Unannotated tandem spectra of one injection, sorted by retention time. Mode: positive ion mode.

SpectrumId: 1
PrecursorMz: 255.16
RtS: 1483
mz: [225.07, 223.17, 237.19, 225.47, 220.95, 197.19, 223.56, 123.17]
I: [1000, 574, 139, 117, 94, 72, 58, 25]

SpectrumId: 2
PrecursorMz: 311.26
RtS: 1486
mz: [239.20, 194.94, 311.07, 137.31, 239.57, 181.06, 195.30]
I: [1000, 513, 377, 130, 117, 107, 49]

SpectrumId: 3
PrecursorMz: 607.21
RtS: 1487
mz: [255.15, 477.26, 237.04, 533.23, 343.15, 374.95, 417.17, 211.08, 357.31, 443.23, 344.15, 573.25, 271.12, 589.34, 197.15, 221.14, 519.37, 561.27, 229.82, 459.21, 505.20, 225.10]
I: [1000, 762, 678, 675, 580, 578, 570, 529, 482, 472, 458, 454, 447, 438, 431, 424, 415, 389, 364, 357, 357, 333]

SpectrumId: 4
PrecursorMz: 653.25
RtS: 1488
mz: [634.36, 635.41, 579.25, 619.31, 281.07, 298.99, 211.20, 283.09, 225.07, 416.20, 196.95, 607.18, 454.07, 267.00, 209.07, 427.20, 269.12, 323.14, 345.10, 419.07, 614.84, 375.16]
I: [1000, 920, 796, 705, 675, 658, 655, 635, 606, 589, 574, 567, 559, 553, 504, 462, 461, 444, 444, 437, 434, 432]

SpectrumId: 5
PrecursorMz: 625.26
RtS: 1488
mz: [329.19, 197.11, 551.18, 345.11, 311.20, 550.32, 359.14, 211.16, 271.11, 589.18, 339.20, 607.22, 341.32, 193.07, 253.14, 493.17, 505.31, 229.20, 363.14, 295.23, 303.09, 494.17]
I: [1000, 980, 698, 627, 537, 531, 485, 483, 476, 437, 429, 418, 411, 396, 391, 385, 382, 353, 342, 334, 318, 315]

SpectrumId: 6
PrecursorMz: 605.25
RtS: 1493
mz: [385.13, 473.25, 267.13, 295.18, 531.33, 197.05, 269.15, 497.45, 343.31, 403.38, 297.07, 370.28, 574.70, 325.18, 401.04, 399.21, 341.16, 196.20, 387.19, 525.20, 199.32, 285.13]
I: [1000, 992, 919, 888, 842, 834, 736, 703, 664, 662, 647, 632, 625, 618, 610, 592, 589, 585, 572, 572, 562, 562]

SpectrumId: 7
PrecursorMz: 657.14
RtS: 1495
mz: [251.19, 353.07, 276.07, 638.14, 439.28, 335.20, 639.44, 235.18, 417.06, 437.32, 579.07, 217.07, 255.07, 435.07, 469.19, 403.09, 361.03, 225.07, 333.07, 215.17, 401.14, 249.07]
I: [1000, 755, 747, 608, 602, 577, 527, 521, 501, 488, 484, 472, 460, 437, 421, 394, 385, 382, 378, 378, 369, 368]

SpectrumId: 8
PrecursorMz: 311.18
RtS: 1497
mz: [180.45, 254.20, 237.20, 180.91, 121.44, 254.55, 237.55, 181.29]
I: [1000, 474, 424, 314, 250, 50, 46, 39]

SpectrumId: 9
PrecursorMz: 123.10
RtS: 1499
mz: [123.31, 122.34]
I: [1000, 174]

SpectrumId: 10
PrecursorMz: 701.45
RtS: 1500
mz: [682.86, 373.18, 249.16, 211.26, 365.12, 355.31, 367.08, 366.59, 371.05, 605.83, 507.82, 313.31, 267.14, 626.29, 560.32, 295.32, 429.20, 321.32, 683.23, 356.06, 287.20, 404.12]
I: [1000, 906, 841, 808, 745, 703, 644, 601, 556, 546, 543, 540, 537, 502, 483, 479, 478, 462, 453, 437, 430, 428]

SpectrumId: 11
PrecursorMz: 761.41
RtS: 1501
mz: [369.12, 499.42, 742.17, 367.20, 451.18, 311.07, 337.15, 515.27, 300.07, 329.22, 471.20, 255.07, 483.22, 360.95, 377.19, 455.01, 293.03, 437.19, 442.07, 692.33, 353.10, 239.09]
I: [1000, 759, 744, 670, 589, 588, 522, 510, 500, 488, 480, 457, 431, 427, 407, 403, 381, 377, 375, 371, 369, 367]

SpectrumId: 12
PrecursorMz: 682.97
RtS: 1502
mz: [445.20, 396.20, 607.57, 445.59, 396.58]
I: [1000, 470, 157, 121, 55]

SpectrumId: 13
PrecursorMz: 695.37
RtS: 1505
mz: [403.15, 285.13, 523.45, 518.24, 309.28, 470.08, 622.44, 531.46, 253.07, 255.16, 546.20, 345.56, 208.99, 267.16, 659.40, 339.29, 606.20, 291.07, 421.22, 329.07, 381.17, 344.32]
I: [1000, 815, 787, 786, 648, 601, 532, 530, 521, 510, 507, 504, 503, 500, 494, 492, 478, 466, 453, 449, 444, 433]

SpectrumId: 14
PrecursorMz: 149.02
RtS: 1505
mz: [149.17, 130.20, 131.10, 121.17, 122.24, 93.45, 145.07]
I: [1000, 46, 40, 32, 31, 22, 14]

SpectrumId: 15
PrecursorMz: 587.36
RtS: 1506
mz: [251.14, 568.34, 329.27, 397.20, 327.21, 253.07, 211.12, 235.07, 321.31, 353.21, 325.15, 513.11, 439.13, 267.11, 193.25, 341.19, 295.10, 336.95, 283.04, 339.16, 293.30, 271.14]
I: [1000, 901, 814, 808, 791, 788, 750, 741, 661, 621, 619, 619, 603, 574, 562, 542, 540, 527, 511, 505, 504, 493]

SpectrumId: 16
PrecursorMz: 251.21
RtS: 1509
mz: [111.32, 250.82, 123.19, 111.70, 251.18, 123.56]
I: [1000, 563, 547, 124, 56, 50]

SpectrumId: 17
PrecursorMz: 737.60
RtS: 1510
mz: [295.15, 327.10, 607.27, 459.26, 415.16, 648.15, 493.24, 343.15, 339.16, 359.10, 605.21, 351.29, 362.17, 460.07, 667.32, 325.16, 281.16, 663.37, 353.27, 529.07, 400.09, 271.20]
I: [1000, 822, 671, 655, 638, 618, 617, 611, 604, 603, 601, 599, 596, 577, 538, 534, 528, 496, 496, 482, 466, 463]

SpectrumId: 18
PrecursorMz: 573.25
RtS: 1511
mz: [281.01, 267.15, 513.30, 253.09, 223.04, 401.15, 499.22, 549.45, 407.20, 207.08, 311.14, 170.20, 277.19, 271.11, 443.11, 515.02, 309.20, 399.16, 329.16, 327.13, 227.02, 368.96]
I: [1000, 985, 930, 725, 723, 666, 632, 553, 549, 523, 494, 478, 472, 465, 456, 442, 424, 413, 411, 403, 402, 388]

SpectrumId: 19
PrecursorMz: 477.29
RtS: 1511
mz: [403.19, 459.29, 255.12, 329.18, 211.11, 441.31, 197.02, 271.19, 458.17, 404.21, 253.10, 460.23, 345.21, 137.21, 475.32, 237.07, 459.65, 269.02, 423.14, 287.15, 403.54, 285.05]
I: [1000, 974, 860, 553, 430, 346, 337, 300, 281, 262, 240, 227, 210, 209, 194, 193, 187, 182, 178, 176, 173, 156]

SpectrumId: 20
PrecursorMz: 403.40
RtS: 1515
mz: [255.11, 270.98, 293.20, 237.07, 228.07, 211.23, 369.07, 271.36, 255.50, 195.07, 211.45, 293.58, 239.06, 237.45, 228.46, 369.43]
I: [1000, 949, 452, 382, 302, 295, 206, 133, 109, 70, 68, 55, 53, 48, 34, 21]

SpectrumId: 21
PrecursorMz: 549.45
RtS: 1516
mz: [531.24, 271.13, 475.11, 197.06, 226.98, 269.08, 255.06, 531.61, 327.19, 195.07, 462.24, 471.32, 532.39, 419.29, 255.99, 375.15, 283.12, 506.20, 211.04, 491.32, 177.14, 400.16]
I: [1000, 709, 427, 396, 296, 274, 244, 236, 203, 189, 174, 170, 164, 158, 154, 147, 144, 144, 144, 142, 141, 139]

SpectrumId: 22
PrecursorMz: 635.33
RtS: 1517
mz: [329.13, 473.20, 357.09, 355.23, 296.25, 589.05, 234.95, 561.23, 382.97, 239.07, 475.39, 345.18, 449.94, 420.45, 559.29, 297.06, 225.07, 271.07, 270.07, 549.19, 486.20, 598.41]
I: [1000, 983, 932, 902, 826, 793, 746, 746, 744, 711, 691, 684, 676, 658, 654, 637, 568, 565, 564, 560, 560, 539]

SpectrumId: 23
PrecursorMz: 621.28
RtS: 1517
mz: [341.18, 589.16, 473.32, 416.23, 271.11, 585.16, 255.07, 355.15, 385.20, 431.16, 489.20, 247.20, 343.11, 461.07, 185.07, 295.19, 209.95, 366.98, 457.20, 471.39, 603.25, 407.20]
I: [1000, 841, 807, 804, 713, 589, 542, 537, 474, 455, 424, 398, 396, 394, 389, 381, 368, 366, 353, 345, 338, 327]

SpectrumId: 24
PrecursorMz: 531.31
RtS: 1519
mz: [513.32, 385.32, 207.07, 221.04, 250.07, 425.20, 239.07, 439.20, 309.07, 327.32, 337.20, 485.32, 451.19, 513.72, 385.71, 207.46, 250.46, 425.59, 221.42, 239.43, 309.43, 439.56]
I: [1000, 703, 562, 496, 467, 463, 432, 392, 366, 296, 223, 208, 180, 120, 88, 63, 59, 56, 49, 39, 39, 36]

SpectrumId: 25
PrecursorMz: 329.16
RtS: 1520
mz: [255.15, 255.43, 181.32, 234.57, 255.78]
I: [1000, 326, 260, 82, 48]

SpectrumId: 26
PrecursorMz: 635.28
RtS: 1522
mz: [386.23, 223.17, 469.29, 233.30, 434.97, 547.16, 345.10, 491.28, 311.14, 253.95, 382.07, 385.24, 368.15, 297.09, 347.32, 486.30, 589.32, 369.14, 430.20, 255.10, 267.07, 365.19]
I: [1000, 986, 789, 745, 655, 627, 620, 615, 601, 599, 596, 586, 570, 556, 556, 552, 551, 518, 504, 499, 491, 483]

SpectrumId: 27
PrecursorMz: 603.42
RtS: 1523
mz: [341.17, 253.13, 389.16, 193.09, 471.14, 395.17, 283.06, 545.19, 355.25, 381.12, 515.40, 369.15, 329.15, 340.18, 295.23, 239.05, 311.24, 342.13, 327.27, 383.20, 325.01, 309.21]
I: [1000, 647, 642, 642, 629, 624, 590, 587, 586, 540, 530, 527, 516, 513, 472, 449, 441, 440, 440, 439, 422, 403]

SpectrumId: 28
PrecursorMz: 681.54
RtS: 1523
mz: [331.27, 385.20, 607.30, 329.17, 239.06, 429.20, 566.20, 375.27, 271.05, 359.20, 209.95, 441.25, 285.03, 634.18, 345.06, 663.41, 419.24, 251.13, 289.20, 253.13, 495.20, 521.38]
I: [1000, 962, 863, 781, 690, 687, 660, 649, 636, 576, 573, 570, 567, 553, 548, 502, 469, 468, 468, 465, 460, 456]

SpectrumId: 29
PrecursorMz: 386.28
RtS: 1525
mz: [253.07, 311.44, 367.45, 277.95, 223.20, 253.46, 311.83, 367.84, 349.54, 121.16]
I: [1000, 921, 640, 375, 354, 120, 94, 79, 60, 48]

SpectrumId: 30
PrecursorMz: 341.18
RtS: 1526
mz: [210.19, 139.07, 123.20, 137.19, 182.06, 210.58, 139.45, 123.58, 137.56]
I: [1000, 807, 632, 513, 117, 114, 89, 84, 52]

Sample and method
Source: Heteropterys umbellata
Mass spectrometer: Amazon SL (Bruker Daltonics amaZon series)
Sample: method: LC-MS/MS positive ESI, C18, ion trap; setting: Minas Gerais, Brazil; material: leaves; extract: ethanol-water (4:1)
Data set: Heteropterys umbellata (Malpighiaceae) plant extracts
